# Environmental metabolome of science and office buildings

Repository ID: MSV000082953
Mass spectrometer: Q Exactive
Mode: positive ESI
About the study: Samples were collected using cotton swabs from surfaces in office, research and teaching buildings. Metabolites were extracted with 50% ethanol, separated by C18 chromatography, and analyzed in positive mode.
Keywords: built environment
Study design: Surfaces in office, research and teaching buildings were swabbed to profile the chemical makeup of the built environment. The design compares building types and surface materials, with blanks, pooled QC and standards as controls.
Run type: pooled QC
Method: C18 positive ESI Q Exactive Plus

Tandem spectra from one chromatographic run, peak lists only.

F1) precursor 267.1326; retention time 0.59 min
Abundant [25-100%]: 267.1314
Less abundant [5-25%]: 73.0283	89.0596	95.0854	99.0440	202.9998	208.0060	209.1168	226.0156	249.0899	249.1218
Low abundance [0-5%]: 72.0808	81.0698	87.0440	95.0490	98.0601	103.0389	109.0648	123.0801	125.0590	133.0858	136.0618	153.1005	184.9896	207.0621	207.0983	245.0099	248.1297

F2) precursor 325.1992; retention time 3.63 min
Abundant [25-100%]: 325.1977
Low abundance [0-5%]: 59.0494	71.0491	76.0392	81.0698	85.0647	93.0698	95.0491	95.0854	97.0647	99.0440	107.0854	109.0647	109.1011	111.0803	115.0753	121.1011	123.0804	125.0961	135.0804	137.0959	149.0958	165.0909	181.0493	251.2001	289.1430	289.1791	307.1904

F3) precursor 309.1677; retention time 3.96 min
Abundant [25-100%]: 309.1674
Less abundant [5-25%]: 99.0440	291.1955
Low abundance [0-5%]: 59.0494	71.0491	73.0648	81.0699	85.0647	93.0698	95.0491	95.0855	97.0647	99.0803	107.0854	109.0647	109.1012	111.0804	121.1011	123.0803	125.0960	127.0752	135.0804	145.1011	149.0960	163.1115	263.1067	273.1848	291.1602

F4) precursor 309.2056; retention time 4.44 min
Abundant [25-100%]: 99.0440	133.0647	137.0596	162.0673	291.1926	309.2018
Less abundant [5-25%]: 71.0492	81.0698	85.0647	93.0698	95.0855	107.0490	107.0855	109.0648	121.1010	123.0803	125.0960	127.0752	127.1117	135.0804	143.1065	147.0804	161.0596	163.1115	209.1531	235.0751	273.1817	291.1566

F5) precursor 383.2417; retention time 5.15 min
Abundant [25-100%]: 67.0543	69.0698	70.0652	81.0698	87.0440	93.0699	95.0854	99.0441	101.0597	107.0856	109.0647	109.1012	111.0804	121.1010	123.0805	125.0960	133.1011	135.1167	149.0958	383.2426
Less abundant [5-25%]: 79.0543	83.0489	83.0856	85.0647	95.0491	105.0696	119.0855	153.0910

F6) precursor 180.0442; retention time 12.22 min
Abundant [25-100%]: 56.9650	97.9912	113.9636	116.0018	116.9718	139.9877
Less abundant [5-25%]: 72.9371	98.9610	111.9682	129.9789	131.9741	139.0178	148.9617	154.9901	157.9735
Low abundance [0-5%]: 56.9425	57.9349	70.9418	134.0124	139.9644	147.0440	152.9946	155.9744	156.9753	161.0594	171.9775
